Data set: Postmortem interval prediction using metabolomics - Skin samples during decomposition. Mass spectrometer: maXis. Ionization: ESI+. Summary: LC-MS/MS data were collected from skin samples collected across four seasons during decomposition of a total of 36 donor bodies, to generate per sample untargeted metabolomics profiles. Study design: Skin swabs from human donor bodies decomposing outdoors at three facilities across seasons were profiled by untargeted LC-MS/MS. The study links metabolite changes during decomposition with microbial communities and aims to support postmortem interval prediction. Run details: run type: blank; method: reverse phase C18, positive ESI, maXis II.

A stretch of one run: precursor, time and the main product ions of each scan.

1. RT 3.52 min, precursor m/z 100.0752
100.0536 <215>
100.0757 <999>
100.1134 <265>

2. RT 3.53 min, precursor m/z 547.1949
115.9610 <55>
195.0965 <46>
212.0240 <46>
232.0953 <48>
233.0633 <173>
233.0938 <161>
247.0933 <41>
313.0950 <48>
337.0198 <51>
337.1068 <999>
338.1079 <266>
339.0710 <62>
339.1187 <169>
352.9904 <53>
365.1432 <43>
366.1694 <65>
367.1505 <45>
414.1145 <48>
433.0819 <53>
482.9960 <42>

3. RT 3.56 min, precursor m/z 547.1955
233.0810 <113>
267.1514 <54>
284.1343 <55>
321.9351 <53>
337.1100 <999>
338.0532 <77>
338.1134 <280>
365.1270 <70>
413.1853 <42>
511.0705 <47>

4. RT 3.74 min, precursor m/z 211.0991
95.0842 <112>
105.0364 <134>
123.0470 <150>
149.0594 <999>
150.0710 <74>
151.1150 <98>
178.9903 <139>
195.1006 <130>

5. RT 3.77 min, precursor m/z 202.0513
109.1321 <90>
147.1193 <255>
184.1868 <290>
202.0508 <999>

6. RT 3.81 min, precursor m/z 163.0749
79.0254 <80>
105.0371 <283>
137.0947 <100>
143.0829 <79>
145.1039 <174>
163.0777 <999>

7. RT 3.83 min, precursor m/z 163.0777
89.0625 <118>
100.9910 <73>
105.0363 <212>
136.0686 <81>
163.0765 <999>

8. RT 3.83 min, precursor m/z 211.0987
99.0427 <215>
105.0317 <487>
109.1042 <177>
123.0796 <151>
149.0595 <999>
150.0672 <159>
165.1296 <192>
183.9643 <46>
186.9678 <105>
192.0613 <136>
193.0744 <100>
209.0649 <143>
211.0951 <271>

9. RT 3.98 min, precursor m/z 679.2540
337.0137 <50>
337.1072 <651>
338.1035 <99>
364.9971 <54>
365.0519 <90>
365.1360 <999>
366.1411 <316>

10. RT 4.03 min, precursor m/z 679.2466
337.1041 <643>
338.1096 <114>
365.1359 <999>
366.1441 <246>
367.1496 <55>

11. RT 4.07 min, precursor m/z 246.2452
124.0808 <120>
132.0443 <112>
141.0599 <66>
173.1202 <91>
203.0267 <160>
204.0359 <99>
220.1654 <53>
229.1471 <112>
242.2652 <30>
246.2418 <999>

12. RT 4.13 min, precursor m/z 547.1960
178.9995 <49>
204.9572 <40>
233.0786 <257>
269.9448 <42>
309.2372 <46>
336.9474 <79>
337.1028 <999>
338.1082 <287>
339.0618 <50>
339.1112 <69>
377.1469 <40>
391.1220 <41>

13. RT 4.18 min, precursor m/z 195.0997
108.8618 <135>
136.0505 <172>
150.9829 <93>
177.0802 <114>
177.1030 <148>
195.1019 <999>

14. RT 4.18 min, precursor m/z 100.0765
100.0357 <174>
100.0786 <999>
100.1150 <152>

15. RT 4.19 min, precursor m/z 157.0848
95.9751 <201>
97.1030 <193>
109.1033 <197>
121.0695 <241>
123.0821 <257>
129.1037 <96>
139.1068 <209>
157.0861 <999>

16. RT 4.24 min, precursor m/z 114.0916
113.1013 <200>
113.9630 <265>
113.9897 <60>
114.0783 <680>
114.0930 <999>
114.1413 <69>

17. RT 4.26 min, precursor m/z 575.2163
148.0389 <99>
155.1006 <150>
172.1163 <130>
249.0781 <192>
261.1110 <475>
337.1030 <875>
338.1021 <156>
339.2592 <132>
365.0566 <171>
365.0948 <145>
365.1375 <999>
366.0776 <174>
366.1367 <280>
367.1278 <169>
395.9577 <109>
422.9865 <138>
439.1065 <138>
448.9555 <130>
465.0963 <109>
501.0891 <104>
539.1964 <138>
573.0156 <138>

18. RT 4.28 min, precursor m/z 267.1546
153.0709 <666>
220.0155 <999>
229.0859 <476>
243.0709 <983>
245.0437 <634>
247.0994 <618>
249.0840 <793>
249.1908 <777>
265.0262 <571>

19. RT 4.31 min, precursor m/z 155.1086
82.9734 <179>
91.0360 <154>
93.0670 <78>
95.0154 <53>
109.1016 <999>
110.1074 <137>
113.9640 <184>
136.0833 <137>
137.0197 <112>
146.9754 <187>

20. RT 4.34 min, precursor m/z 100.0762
99.5333 <163>
100.0378 <123>
100.0773 <999>
100.1125 <79>

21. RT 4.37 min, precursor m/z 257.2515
142.1180 <424>
163.0819 <999>
163.1466 <886>
164.0773 <349>
164.0939 <254>
181.0219 <414>
198.8622 <367>
205.0679 <509>
215.0594 <518>
235.0904 <462>

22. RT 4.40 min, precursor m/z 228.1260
95.0503 <442>
97.0694 <273>
105.0335 <686>
109.0990 <320>
121.1040 <354>
125.0951 <296>
133.1044 <273>
149.0634 <999>
149.1110 <244>
187.0281 <296>
197.0050 <325>
209.1604 <221>
210.1540 <290>
211.0410 <186>
211.1044 <418>
223.1195 <105>

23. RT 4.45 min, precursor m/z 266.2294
116.1157 <242>
117.0901 <333>
131.0289 <192>
173.1563 <611>
174.1572 <192>
241.9955 <293>
245.0365 <242>
249.0262 <308>
249.1739 <999>
249.2224 <166>

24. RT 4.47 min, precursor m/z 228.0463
107.0932 <396>
109.0685 <257>
109.1013 <351>
148.1223 <243>
149.0462 <369>
149.0649 <967>
149.8565 <50>
149.8917 <50>
150.0615 <225>
150.1373 <239>
155.1116 <351>
182.1335 <288>
191.1003 <189>
191.1771 <230>
193.1611 <189>
211.0953 <878>
211.1685 <274>
212.0806 <153>
215.0183 <144>
228.0477 <999>

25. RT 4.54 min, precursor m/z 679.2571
337.1074 <349>
338.1138 <66>
365.0755 <84>
365.1332 <999>
366.1444 <211>
367.1463 <50>

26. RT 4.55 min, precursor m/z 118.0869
114.9921 <999>

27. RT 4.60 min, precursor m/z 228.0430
105.0385 <105>
125.1010 <166>
131.1059 <174>
140.1567 <97>
149.0630 <218>
150.0669 <338>
173.1123 <103>
186.0486 <101>
199.0372 <126>
199.0689 <84>
204.9713 <55>
209.1051 <136>
210.1161 <118>
211.0707 <204>
211.0939 <371>
219.1108 <86>
220.9978 <78>
228.0462 <999>

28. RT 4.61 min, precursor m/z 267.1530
129.9875 <86>
167.1125 <181>
175.1172 <281>
183.1074 <205>
229.0617 <238>
247.1993 <295>
249.1462 <52>
249.1829 <257>
265.1537 <233>
267.1567 <999>

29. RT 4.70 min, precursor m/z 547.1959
113.9603 <43>
173.0802 <44>
217.0385 <45>
217.0632 <65>
233.0798 <172>
233.2347 <52>
245.1518 <57>
250.0840 <45>
337.0299 <66>
337.1037 <999>
338.1053 <272>
339.1107 <94>
362.1513 <47>
383.1876 <45>
405.1655 <48>
431.1268 <43>
508.8777 <47>

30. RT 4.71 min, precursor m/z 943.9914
188.1231 <229>
245.1104 <103>
261.1160 <146>
311.1696 <166>
327.9758 <206>
337.1220 <183>
338.1082 <146>
372.7209 <146>
373.0873 <146>
382.9993 <106>
385.4108 <96>
439.7599 <126>
452.9438 <123>
652.5018 <159>
664.4922 <163>
666.4941 <90>
672.3150 <86>
829.9035 <123>
851.6501 <133>
865.2565 <116>
872.0326 <70>
943.9932 <999>
